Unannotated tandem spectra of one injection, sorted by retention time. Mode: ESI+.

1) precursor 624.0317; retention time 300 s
intense (> 50 %) at m/z 622.0287.
faint (≤ 15 %) at m/z 393.9696	413.9760	415.9724	455.9856	475.9940	477.9876	540.0049	558.0158	624.0309.

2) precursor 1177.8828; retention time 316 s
intense (> 50 %) at m/z 357.2789.
moderate (15–50 %) at m/z 358.2817.
faint (≤ 15 %) at m/z 339.2671	359.2846	375.2885	376.2896.

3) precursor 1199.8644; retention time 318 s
intense (> 50 %) at m/z 415.2801.
moderate (15–50 %) at m/z 416.2817.
faint (≤ 15 %) at m/z 357.2749	417.2856	433.2902	434.2964	435.2949	807.5712.

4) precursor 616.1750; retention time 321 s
intense (> 50 %) at m/z 616.1750.
moderate (15–50 %) at m/z 557.1603.
faint (≤ 15 %) at m/z 149.1350	175.1491	227.2158	331.1786	357.2780	358.2821	411.1954	447.2182	498.1511	499.1774	540.0027	558.1623	559.1660	598.1588	601.1493	614.1779.

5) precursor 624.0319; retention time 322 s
intense (> 50 %) at m/z 622.0290.
faint (≤ 15 %) at m/z 393.9684	415.9719	455.9865	475.9924	477.9884	540.0048	558.0148	624.0311.

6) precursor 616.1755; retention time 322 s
intense (> 50 %) at m/z 616.1765.
moderate (15–50 %) at m/z 557.1616	558.1655.
faint (≤ 15 %) at m/z 357.2824	411.1961	415.9749	429.2039	437.1999	449.2460	450.4394	498.1491	499.1569	513.1829	543.1500	556.1689	559.1608	566.9166	614.1741.

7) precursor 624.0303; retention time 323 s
intense (> 50 %) at m/z 622.0290.
faint (≤ 15 %) at m/z 393.9702	413.9771	415.9712	455.9859	475.9929	477.9886	540.0048	558.0145	624.0309.

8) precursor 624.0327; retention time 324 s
intense (> 50 %) at m/z 622.0291.
faint (≤ 15 %) at m/z 331.9516	351.9586	393.9695	415.9721	455.9855	475.9936	477.9885	540.0052	558.0144	624.0319.

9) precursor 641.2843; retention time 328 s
intense (> 50 %) at m/z 166.0381	233.0731.
moderate (15–50 %) at m/z 119.0846	135.0758	153.0304	175.0415	300.1096	335.0531	367.6583	437.1886	471.1625.
faint (≤ 15 %) at m/z 225.0232	225.2365	242.0789	249.0028	311.2801	338.1200	484.2960.

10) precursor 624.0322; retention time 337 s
intense (> 50 %) at m/z 622.0289.
faint (≤ 15 %) at m/z 393.9684	455.9864	475.9921	477.9880	540.0054	558.0154	624.0331.

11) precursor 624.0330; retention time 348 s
intense (> 50 %) at m/z 622.0292.
faint (≤ 15 %) at m/z 331.9530	393.9701	413.9758	455.9863	475.9922	477.9874	540.0049	558.0153	624.0327.

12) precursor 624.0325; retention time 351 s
intense (> 50 %) at m/z 622.0291.
faint (≤ 15 %) at m/z 331.9525	393.9695	413.9756	415.9706	455.9851	475.9924	477.9875	540.0051	558.0146	624.0323.

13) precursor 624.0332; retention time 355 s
intense (> 50 %) at m/z 622.0290.
faint (≤ 15 %) at m/z 351.9599	393.9700	413.9760	455.9855	475.9940	477.9879	540.0042	541.0074	558.0146	624.0312.

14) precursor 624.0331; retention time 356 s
intense (> 50 %) at m/z 622.0293.
faint (≤ 15 %) at m/z 331.9544	393.9712	413.9748	415.9715	455.9867	475.9924	477.9884	540.0050	558.0149.

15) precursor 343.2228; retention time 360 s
intense (> 50 %) at m/z 343.2236.
faint (≤ 15 %) at m/z 105.0330	123.0860	148.1206	158.9061	175.1472	186.9976	209.0446	213.1629	237.1131	262.0292	263.1533	271.2072	278.7424	299.2575	323.2262	341.1864	341.2683.

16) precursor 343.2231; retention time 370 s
intense (> 50 %) at m/z 343.2226.
moderate (15–50 %) at m/z 341.3491.
faint (≤ 15 %) at m/z 91.0417	95.0817	105.0648	133.1042	136.9313	171.0069	187.9883	212.9714	214.1246	225.0159	239.1775	256.2609	308.7674	324.3326	325.2046	331.2198.

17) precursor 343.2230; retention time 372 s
intense (> 50 %) at m/z 343.2201.
moderate (15–50 %) at m/z 341.3524.
faint (≤ 15 %) at m/z 105.0363	117.0853	120.0919	134.0692	136.9314	151.1062	156.8929	175.0236	184.1813	212.8786	271.2052	272.2069	309.1447	324.3349	325.3319	331.2148.

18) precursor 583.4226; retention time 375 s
intense (> 50 %) at m/z 311.1891	329.1991	347.2088.
moderate (15–50 %) at m/z 293.1776	312.1935	330.2011.
faint (≤ 15 %) at m/z 294.1805	295.2196	307.1835	309.1668	310.2001	315.1916	331.1991	347.2686	348.2138	349.2162	558.0198	583.4196.

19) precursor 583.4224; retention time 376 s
intense (> 50 %) at m/z 311.1901	329.1974	347.2092.
moderate (15–50 %) at m/z 293.1783	312.1915	330.2016	558.0083	583.4196.
faint (≤ 15 %) at m/z 122.0603	146.0905	293.0011	295.2260	309.1501	312.2298	347.3008	348.2124	434.0041	475.9929.

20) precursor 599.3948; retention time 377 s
intense (> 50 %) at m/z 309.1493	327.1615.
moderate (15–50 %) at m/z 225.9770	267.0938	307.1354	308.7114	310.1539	328.1673	329.1690	339.2944.
faint (≤ 15 %) at m/z 201.1115	305.1292	309.3648	327.0676	345.1740	347.1454	437.2527	457.2146.

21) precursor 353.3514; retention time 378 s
intense (> 50 %) at m/z 311.1883	336.3274.
moderate (15–50 %) at m/z 154.1168	265.2502	293.1768	312.1952	329.1970.
faint (≤ 15 %) at m/z 111.0859	121.1005	124.1091	129.1236	153.0181	154.9891	165.1606	169.0534	315.2065	337.3237	353.3540.

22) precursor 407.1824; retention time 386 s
intense (> 50 %) at m/z 407.1809.
moderate (15–50 %) at m/z 309.1510.
faint (≤ 15 %) at m/z 106.0021	162.9176	199.1095	210.0459	226.0577	263.1533	301.9801	303.1314	311.1847	312.1927	312.9764	329.1978	337.2654	345.1891	362.2538	404.3612.

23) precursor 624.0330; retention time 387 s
intense (> 50 %) at m/z 622.0292.
faint (≤ 15 %) at m/z 393.9697	413.9747	455.9868	475.9928	477.9884	540.0055	558.0156	624.0302.

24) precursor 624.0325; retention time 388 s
intense (> 50 %) at m/z 622.0292.
faint (≤ 15 %) at m/z 393.9702	413.9764	415.9715	455.9855	475.9930	477.9867	540.0051	558.0157	624.0333.

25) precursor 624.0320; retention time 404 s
intense (> 50 %) at m/z 622.0291.
faint (≤ 15 %) at m/z 393.9703	413.9742	415.9705	455.9856	475.9925	477.9879	540.0049	558.0163	624.0307.

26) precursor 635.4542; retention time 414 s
intense (> 50 %) at m/z 337.2035	355.2151.
moderate (15–50 %) at m/z 319.1919	338.2044	356.2171.
faint (≤ 15 %) at m/z 216.9640	261.0988	313.2177	320.1960	321.2427	335.1638	337.1631	339.1550	339.2144	340.1810	353.1769	354.1804	373.2339.

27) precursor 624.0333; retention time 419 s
intense (> 50 %) at m/z 622.0291.
faint (≤ 15 %) at m/z 393.9693	455.9857	475.9917	477.9876	540.0048	558.0147	624.0329.

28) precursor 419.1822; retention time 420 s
intense (> 50 %) at m/z 419.1798.
faint (≤ 15 %) at m/z 105.0892	120.0823	147.1158	149.1407	159.1166	161.1288	216.1801	220.8195	241.1655	264.1667	285.1069	321.1528	323.1664	337.2597	339.1609	341.1790	342.1777.

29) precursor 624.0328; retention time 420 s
intense (> 50 %) at m/z 622.0294.
faint (≤ 15 %) at m/z 393.9701	415.9721	455.9855	475.9930	477.9886	540.0048	558.0159.

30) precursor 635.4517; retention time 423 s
intense (> 50 %) at m/z 337.2036	355.2163.
moderate (15–50 %) at m/z 309.2321	321.2427	333.1723	335.1690	338.2054	353.1791	356.2208	357.2710.
faint (≤ 15 %) at m/z 140.0048	210.0401	323.1682	331.2377	354.6819	357.2245	399.7100	635.4434.

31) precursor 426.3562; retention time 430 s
intense (> 50 %) at m/z 426.3556.
moderate (15–50 %) at m/z 107.0833	140.0682	144.1000	367.2813.
faint (≤ 15 %) at m/z 95.0895	145.0353	187.1144	188.0319	222.1121	269.1704	269.1934	301.1400	317.2033	324.1657	334.1441	343.2125	405.1888.

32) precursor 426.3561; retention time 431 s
intense (> 50 %) at m/z 426.3557.
moderate (15–50 %) at m/z 144.1000	307.1939.
faint (≤ 15 %) at m/z 75.0852	126.0364	133.1065	140.0682	179.0009	257.2407	283.1568	283.1922	319.0611	341.0136	345.0634	353.1982	364.2871	367.2825	407.3844.

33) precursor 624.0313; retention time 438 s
intense (> 50 %) at m/z 622.0285.
faint (≤ 15 %) at m/z 331.9534	393.9683	413.9757	415.9722	455.9862	475.9926	477.9878	540.0051	558.0153	624.0310.

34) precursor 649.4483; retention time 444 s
intense (> 50 %) at m/z 649.4490.
faint (≤ 15 %) at m/z 159.1416	166.0865	179.1154	202.1983	271.2631	301.1444	308.1389	342.0607	349.2522	351.1629	353.2644	359.0150	373.1585	379.1959	459.1633	481.2846	482.1320.

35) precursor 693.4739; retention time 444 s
intense (> 50 %) at m/z 693.4741.
faint (≤ 15 %) at m/z 153.9588	179.1154	209.9594	301.1378	338.2151	376.7458	392.2167	413.2726	419.1749	438.2924	444.1461	492.1006	498.6704	500.2875	505.5252	537.6901	603.3101.

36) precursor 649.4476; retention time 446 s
intense (> 50 %) at m/z 649.4490.
faint (≤ 15 %) at m/z 103.0553	133.0859	155.0077	194.9494	200.0530	221.0203	234.9779	252.1398	257.1037	301.1455	319.2209	341.2015	349.1914	351.1600	420.4912	467.1585	586.2802.

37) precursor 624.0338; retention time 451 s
intense (> 50 %) at m/z 622.0286.
faint (≤ 15 %) at m/z 331.9526	393.9688	413.9759	455.9845	475.9911	477.9883	540.0048	558.0154.

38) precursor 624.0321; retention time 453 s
intense (> 50 %) at m/z 622.0294.
faint (≤ 15 %) at m/z 393.9697	413.9767	415.9710	455.9872	475.9931	477.9886	540.0048	558.0143	624.0310.

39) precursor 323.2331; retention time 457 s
intense (> 50 %) at m/z 93.0607	95.0783	107.0800	121.0924	133.0916	135.1059	306.2568	307.2428	323.2300.
moderate (15–50 %) at m/z 97.0580	105.0632	109.0923	139.1008	149.1214	163.1343	175.1324	191.1668	247.2244.

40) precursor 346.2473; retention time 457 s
intense (> 50 %) at m/z 346.2476.
moderate (15–50 %) at m/z 120.0711.
faint (≤ 15 %) at m/z 103.0461	105.0656	118.0556	121.0744	150.1223	153.0024	155.9224	166.0724	167.0831	167.1345	190.9298	211.0984	213.9875	257.1176	284.1883	339.1967.

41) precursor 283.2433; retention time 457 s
intense (> 50 %) at m/z 107.0779	121.0927	135.1073	149.1218	163.1362.
moderate (15–50 %) at m/z 91.0481	93.0630	95.0782	97.0580	109.0937	111.0723	125.0871	139.1015	153.1158	177.1519	191.1664	205.1792	247.2240.

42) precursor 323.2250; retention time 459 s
intense (> 50 %) at m/z 95.0755	121.0875	135.1026	139.0977	153.1111	163.1311	247.2165	265.2264	323.2221.
moderate (15–50 %) at m/z 93.0602	105.0585	107.0745	111.1059	149.1183	177.1449	181.1392	191.1591	306.2462.

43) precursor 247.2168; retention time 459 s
intense (> 50 %) at m/z 107.0736	121.0885	135.1025	149.1181	247.2185.
moderate (15–50 %) at m/z 91.0446	93.0600	94.0650	95.0755	105.0590	109.0880	124.0721	136.1065	149.1450	163.1307	177.1424	191.1604	205.1747.

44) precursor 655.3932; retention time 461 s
intense (> 50 %) at m/z 337.1491	355.1576.
moderate (15–50 %) at m/z 338.1513	356.1605.
faint (≤ 15 %) at m/z 335.1370	336.1441	339.1506	353.1611	354.1618	357.1603	373.1662	655.3925.

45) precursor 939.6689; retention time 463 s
intense (> 50 %) at m/z 639.4307.
moderate (15–50 %) at m/z 339.1903	357.2001	640.4339.
faint (≤ 15 %) at m/z 340.1945	358.2027	375.2085	376.2119	641.4355.

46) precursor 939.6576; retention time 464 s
intense (> 50 %) at m/z 639.4226.
moderate (15–50 %) at m/z 339.1867	357.1957	640.4254.
faint (≤ 15 %) at m/z 340.1896	358.1979	375.2040	376.2070	641.4268.

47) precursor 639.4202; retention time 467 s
intense (> 50 %) at m/z 339.1857	357.1937.
moderate (15–50 %) at m/z 321.1774	340.1898	358.1957	375.2035	639.4192.
faint (≤ 15 %) at m/z 127.0477	132.0880	322.1797	325.1680	331.9702	336.2232	337.0695	340.2480	341.1853	343.1775	376.2083.

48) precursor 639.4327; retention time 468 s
intense (> 50 %) at m/z 339.1923	357.2006.
moderate (15–50 %) at m/z 321.1843	340.1955	358.2027	375.2090	639.4317.
faint (≤ 15 %) at m/z 132.0898	322.1865	323.2248	337.2011	339.2498	340.2488	341.1912	343.1948	358.2414	359.2125	376.2141.

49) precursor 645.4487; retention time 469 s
intense (> 50 %) at m/z 345.2077	346.2417.
moderate (15–50 %) at m/z 347.2457.
faint (≤ 15 %) at m/z 263.2098	321.2042	323.2266	343.1911	344.1989	348.1667	348.2446	361.1934	362.1709	381.1814.

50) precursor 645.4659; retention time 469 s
intense (> 50 %) at m/z 345.2177	346.2503.
moderate (15–50 %) at m/z 347.2535.
faint (≤ 15 %) at m/z 323.2372	343.2032	345.2745	346.1765	361.2012	363.1776.

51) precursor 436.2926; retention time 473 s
intense (> 50 %) at m/z 436.2927.
moderate (15–50 %) at m/z 323.2221	337.1473	355.1527.
faint (≤ 15 %) at m/z 140.0534	154.0688	188.9835	212.0251	242.0255	259.0304	324.2250	335.1311	336.1404	338.1478	353.1447	356.1569	398.1472	418.2802.

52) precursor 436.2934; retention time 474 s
intense (> 50 %) at m/z 436.2925.
moderate (15–50 %) at m/z 323.2224	337.1476	355.1530.
faint (≤ 15 %) at m/z 140.0524	154.0682	212.0253	257.0552	259.0361	304.2254	324.2248	325.2265	335.1318	338.1516	354.1591	356.1551	418.2826	419.2864.

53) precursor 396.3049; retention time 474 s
intense (> 50 %) at m/z 337.1462	355.1540.
moderate (15–50 %) at m/z 132.0889	333.1167	335.1310	338.1522	353.1397.
faint (≤ 15 %) at m/z 121.0872	151.0033	154.9975	166.0199	166.9915	198.9812	207.0218	237.0291	269.0512	336.1430	356.1566.

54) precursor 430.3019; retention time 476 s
intense (> 50 %) at m/z 120.0727	166.0747.
moderate (15–50 %) at m/z 121.0771	355.1657.
faint (≤ 15 %) at m/z 103.0455	118.0535	147.0723	149.0143	149.0535	149.1187	173.1159	321.2449	337.1625	340.2024	341.1966	356.1839	359.2020	430.3065.

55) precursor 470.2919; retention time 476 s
intense (> 50 %) at m/z 470.2915.
moderate (15–50 %) at m/z 188.0539.
faint (≤ 15 %) at m/z 140.0589	163.1362	172.1053	177.9031	178.0808	304.2355	306.9228	321.1885	323.2315	324.2336	339.1947	343.1903	357.2060	373.2020	375.2119	452.2837.

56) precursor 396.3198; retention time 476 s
intense (> 50 %) at m/z 335.1424	337.1587	355.1682.
moderate (15–50 %) at m/z 132.0934	151.0121	336.1436	338.1655	353.1538	356.1730.
faint (≤ 15 %) at m/z 135.1080	141.9921	155.0055	174.9791	181.0404	197.0123	307.1213	339.1911	357.1773.

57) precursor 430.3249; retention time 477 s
intense (> 50 %) at m/z 120.0787.
moderate (15–50 %) at m/z 135.1129	166.0828	337.1747	355.1891.
faint (≤ 15 %) at m/z 57.9668	103.0525	118.0730	149.0585	195.0134	201.1652	319.2202	326.2082	333.1461	335.1660	338.1775	343.2077	357.2289.

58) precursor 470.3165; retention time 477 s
intense (> 50 %) at m/z 470.3152.
moderate (15–50 %) at m/z 188.0655.
faint (≤ 15 %) at m/z 123.1173	124.0830	144.0893	147.0825	169.0536	226.0995	287.0395	303.2449	304.2506	323.2508	324.2462	339.2115	355.2107	359.2022	452.3116	453.3065.

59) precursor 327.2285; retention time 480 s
intense (> 50 %) at m/z 327.2297.
moderate (15–50 %) at m/z 93.0709	131.1302	135.1207	139.1101	142.0039	160.1236	177.0014	184.2056	186.2223	197.2346	239.1836	259.2019	272.1707	325.2511.
faint (≤ 15 %) at m/z 111.1172	153.1287	182.0161.

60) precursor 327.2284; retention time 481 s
intense (> 50 %) at m/z 327.2296.
moderate (15–50 %) at m/z 114.0913	186.2270.
faint (≤ 15 %) at m/z 70.9045	91.0549	97.0986	111.0774	121.1047	134.9544	135.1207	175.9636	185.1320	249.0687	261.0453	268.2205	280.8069	281.2335	283.2705.

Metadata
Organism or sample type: Homo sapiens
MS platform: maXis
Preparation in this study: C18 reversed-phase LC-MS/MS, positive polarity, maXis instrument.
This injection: method: C18 LC-MS/MS, positive mode, maXis; clinical group: inflammatory bowel disease; material: stool
Title: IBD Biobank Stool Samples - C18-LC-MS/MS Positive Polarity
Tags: Human, IBD, Stool
Repository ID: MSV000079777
